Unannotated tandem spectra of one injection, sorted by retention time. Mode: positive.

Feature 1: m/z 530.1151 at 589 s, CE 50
#,m/e,Relative [%]
1,122.908,65
2,262.007,100
3,292.027,71
4,293.025,71

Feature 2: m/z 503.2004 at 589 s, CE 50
#,m/e,Relative [%]
1,54.206,54
2,56.233,45
3,60.236,44
4,77.188,49
5,96.744,46
6,216.272,42
7,247.092,100

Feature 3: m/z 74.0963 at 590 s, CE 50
#,m/e,Relative [%]
1,46.065,11
2,74.096,100

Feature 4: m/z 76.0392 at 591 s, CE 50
#,m/e,Relative [%]
1,49.376,56
2,76.039,100

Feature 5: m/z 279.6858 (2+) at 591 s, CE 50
#,m/e,Relative [%]
1,59.478,9
2,59.484,9
3,70.065,21
4,84.081,38
5,96.886,9
6,99.747,11
7,112.178,10
8,114.317,9
9,120.081,19
10,132.605,11
11,144.381,10
12,183.150,17
13,206.151,54
14,279.686,100
15,306.220,17
16,361.211,10
17,534.534,10

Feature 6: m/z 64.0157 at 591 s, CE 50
#,m/e,Relative [%]
1,44.258,100

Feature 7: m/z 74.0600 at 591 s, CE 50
#,m/e,Relative [%]
1,46.065,100
2,74.060,7

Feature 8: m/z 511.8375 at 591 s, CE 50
#,m/e,Relative [%]
1,55.139,100
2,70.468,99
3,92.188,93
4,147.246,98
5,281.967,94

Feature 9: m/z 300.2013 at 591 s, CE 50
#,m/e,Relative [%]
1,75.602,81
2,82.637,100
3,106.243,95
4,248.133,81

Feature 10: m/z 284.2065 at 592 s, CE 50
#,m/e,Relative [%]
1,140.145,43
2,193.230,30
3,239.107,100
4,240.110,94
5,245.166,33

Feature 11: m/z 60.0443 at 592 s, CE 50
#,m/e,Relative [%]
1,42.034,3
2,43.018,35
3,60.044,100

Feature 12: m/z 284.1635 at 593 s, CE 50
#,m/e,Relative [%]
1,103.095,43
2,125.878,39
3,239.107,100
4,240.109,76

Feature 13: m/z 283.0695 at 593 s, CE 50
#,m/e,Relative [%]
1,51.570,7
2,224.291,8
3,236.931,7
4,239.106,100
5,283.070,19

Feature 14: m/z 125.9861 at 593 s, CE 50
#,m/e,Relative [%]
1,40.127,14
2,84.961,16
3,108.044,100

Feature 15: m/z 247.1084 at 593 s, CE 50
#,m/e,Relative [%]
1,52.838,57
2,65.537,52
3,89.862,60
4,106.795,56
5,144.994,72
6,223.709,54
7,247.110,100

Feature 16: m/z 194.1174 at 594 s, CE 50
#,m/e,Relative [%]
1,58.065,32
2,107.049,22
3,118.900,6
4,135.044,100
5,194.118,60

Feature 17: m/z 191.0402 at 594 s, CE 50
#,m/e,Relative [%]
1,55.984,33
2,95.987,37
3,105.963,53
4,191.041,100

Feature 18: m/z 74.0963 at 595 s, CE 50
#,m/e,Relative [%]
1,46.065,11
2,74.096,100

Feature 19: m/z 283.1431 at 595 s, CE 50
#,m/e,Relative [%]
1,51.861,31
2,91.780,35
3,155.417,28
4,239.107,100

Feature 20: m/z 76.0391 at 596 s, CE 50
#,m/e,Relative [%]
1,48.269,29
2,54.390,23
3,76.039,100

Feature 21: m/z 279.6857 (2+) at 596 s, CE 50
#,m/e,Relative [%]
1,70.065,26
2,84.081,38
3,86.670,13
4,100.883,14
5,120.081,27
6,183.148,17
7,206.152,58
8,207.802,15
9,223.199,12
10,279.686,100
11,306.218,24
12,431.981,13

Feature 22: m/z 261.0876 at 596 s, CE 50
#,m/e,Relative [%]
1,94.502,20
2,261.088,100

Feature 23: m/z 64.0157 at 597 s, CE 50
#,m/e,Relative [%]
1,52.945,100

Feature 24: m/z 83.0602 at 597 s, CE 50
#,m/e,Relative [%]
1,42.034,100
2,83.060,33

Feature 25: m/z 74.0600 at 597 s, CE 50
#,m/e,Relative [%]
1,46.065,100
2,74.060,6

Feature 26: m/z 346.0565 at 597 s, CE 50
#,m/e,Relative [%]
1,128.869,31
2,128.987,100
3,219.686,31
4,251.493,37

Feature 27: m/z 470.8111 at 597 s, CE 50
#,m/e,Relative [%]
1,55.234,86
2,61.945,80
3,64.469,84
4,80.632,92
5,122.647,82
6,260.191,100
7,400.203,92

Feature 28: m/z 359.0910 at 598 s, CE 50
#,m/e,Relative [%]
1,62.851,11
2,62.903,10
3,67.275,10
4,84.589,11
5,93.433,11
6,94.624,12
7,146.596,12
8,191.041,100

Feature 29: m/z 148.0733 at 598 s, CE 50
#,m/e,Relative [%]
1,84.044,38
2,85.048,100
3,102.075,4
4,130.050,5
5,131.053,58

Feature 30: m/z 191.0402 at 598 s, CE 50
#,m/e,Relative [%]
1,54.920,8
2,68.043,8
3,70.934,7
4,105.962,10
5,173.031,15
6,191.040,100

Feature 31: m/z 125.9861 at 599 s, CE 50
#,m/e,Relative [%]
1,45.547,17
2,56.528,15
3,73.666,16
4,108.044,100

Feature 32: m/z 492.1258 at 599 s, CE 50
#,m/e,Relative [%]
1,53.397,85
2,73.289,100
3,77.301,90
4,83.246,92
5,134.002,91
6,197.734,88
7,224.655,86
8,286.587,97
9,360.136,93

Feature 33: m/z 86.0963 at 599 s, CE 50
#,m/e,Relative [%]
1,44.050,31
2,86.096,100

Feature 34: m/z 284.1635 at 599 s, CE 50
#,m/e,Relative [%]
1,52.788,100
2,176.159,89

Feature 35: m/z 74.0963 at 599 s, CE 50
#,m/e,Relative [%]
1,46.065,11
2,74.096,100

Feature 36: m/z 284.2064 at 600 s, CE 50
#,m/e,Relative [%]
1,94.063,100
2,97.329,69
3,101.397,79
4,123.649,87
5,142.340,78
6,186.204,85
7,239.107,90

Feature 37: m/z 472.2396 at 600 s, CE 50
#,m/e,Relative [%]
1,54.360,53
2,78.197,49
3,86.097,100
4,228.417,55
5,269.029,50
6,384.640,49

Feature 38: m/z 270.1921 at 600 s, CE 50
#,m/e,Relative [%]
1,52.947,97
2,69.687,100
3,85.093,96

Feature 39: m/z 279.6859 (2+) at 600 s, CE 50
#,m/e,Relative [%]
1,61.822,18
2,84.081,26
3,91.033,18
4,120.080,33
5,154.971,19
6,183.149,22
7,206.153,38
8,279.688,100
9,354.382,20

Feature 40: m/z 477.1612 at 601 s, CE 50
#,m/e,Relative [%]
1,57.319,94
2,107.050,100
3,162.806,81
4,203.315,88
5,327.280,85

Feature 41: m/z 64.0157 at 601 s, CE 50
#,m/e,Relative [%]
1,42.883,100
2,51.803,95
3,58.896,100

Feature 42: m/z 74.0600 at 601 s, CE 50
#,m/e,Relative [%]
1,46.065,100
2,74.060,8

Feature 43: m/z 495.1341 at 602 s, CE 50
#,m/e,Relative [%]
1,57.417,90
2,67.575,85
3,73.011,89
4,78.425,91
5,101.563,96
6,116.285,94
7,119.997,100
8,165.895,95

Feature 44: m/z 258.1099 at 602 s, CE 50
#,m/e,Relative [%]
1,86.097,32
2,104.107,100
3,125.000,37
4,125.930,10

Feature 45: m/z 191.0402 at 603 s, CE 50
#,m/e,Relative [%]
1,69.444,27
2,70.143,31
3,81.635,30
4,82.114,28
5,83.207,25
6,93.160,27
7,94.231,29
8,105.963,40
9,191.040,100

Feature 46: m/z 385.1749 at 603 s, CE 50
#,m/e,Relative [%]
1,53.625,77
2,59.608,86
3,64.635,84
4,239.107,100
5,268.571,88
6,316.933,83

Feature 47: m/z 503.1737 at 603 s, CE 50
#,m/e,Relative [%]
1,58.929,76
2,68.024,100
3,77.968,98
4,96.050,90
5,106.091,80
6,131.913,86

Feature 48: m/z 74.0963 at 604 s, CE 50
#,m/e,Relative [%]
1,46.065,11
2,74.096,100

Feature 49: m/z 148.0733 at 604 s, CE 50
#,m/e,Relative [%]
1,56.050,4
2,84.044,32
3,85.048,100
4,102.074,4
5,130.050,4
6,131.054,53

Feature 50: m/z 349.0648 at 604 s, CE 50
#,m/e,Relative [%]
1,60.998,26
2,116.001,53
3,159.007,100
4,208.046,27

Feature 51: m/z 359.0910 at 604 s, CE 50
#,m/e,Relative [%]
1,54.878,11
2,118.390,12
3,160.122,12
4,191.040,100

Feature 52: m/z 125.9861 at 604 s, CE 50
#,m/e,Relative [%]
1,77.365,14
2,80.049,17
3,108.044,100

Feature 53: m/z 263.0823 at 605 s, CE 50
#,m/e,Relative [%]
1,53.144,48
2,63.641,43
3,64.592,53
4,74.004,43
5,112.054,43
6,140.619,40
7,194.490,48
8,263.084,100

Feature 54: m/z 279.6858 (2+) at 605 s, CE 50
#,m/e,Relative [%]
1,64.407,40
2,70.948,44
3,71.932,43
4,84.081,60
5,120.081,39
6,164.079,42
7,183.151,76
8,206.151,48
9,279.685,100

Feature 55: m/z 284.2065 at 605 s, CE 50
#,m/e,Relative [%]
1,82.098,100
2,107.472,95
3,169.740,87
4,217.943,98

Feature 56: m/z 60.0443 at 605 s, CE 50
#,m/e,Relative [%]
1,42.034,3
2,43.018,40
3,60.044,100

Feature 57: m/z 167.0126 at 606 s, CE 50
#,m/e,Relative [%]
1,49.042,9
2,84.960,100
3,125.985,10

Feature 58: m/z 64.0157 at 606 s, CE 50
#,m/e,Relative [%]
1,40.085,89
2,40.181,89
3,40.201,83
4,43.992,80
5,44.029,80
6,44.123,81
7,45.022,78
8,48.724,80
9,49.176,100
10,50.896,77
11,52.023,81
12,52.816,81
13,52.915,76
14,53.588,85
15,53.637,93
16,53.763,86
17,57.976,82
18,58.818,91
19,60.277,85
20,60.652,82
21,62.325,92
22,62.504,81

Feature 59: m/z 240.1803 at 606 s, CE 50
#,m/e,Relative [%]
1,60.631,92
2,95.249,97
3,100.889,93
4,102.811,87
5,156.567,100

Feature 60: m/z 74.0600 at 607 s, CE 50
#,m/e,Relative [%]
1,46.065,100
2,74.060,6

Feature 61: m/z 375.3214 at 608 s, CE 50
#,m/e,Relative [%]
1,120.887,87
2,120.900,89
3,244.262,89
4,284.317,100

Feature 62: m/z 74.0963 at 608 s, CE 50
#,m/e,Relative [%]
1,46.065,11
2,74.096,100

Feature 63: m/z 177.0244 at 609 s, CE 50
#,m/e,Relative [%]
1,52.392,79
2,139.568,71
3,161.872,67
4,163.542,85
5,177.024,100

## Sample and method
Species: Homo sapiens (uninfected)
Acquired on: Thermo Orbitrap Exploris 240
This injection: material: red blood cells; health: uninfected; dose: 41 µM; time: 8 h; chromatography: HILIC; Atlantis Premier BEH Z-HILIC (100 x 2.1mm, 1.7um)
Study: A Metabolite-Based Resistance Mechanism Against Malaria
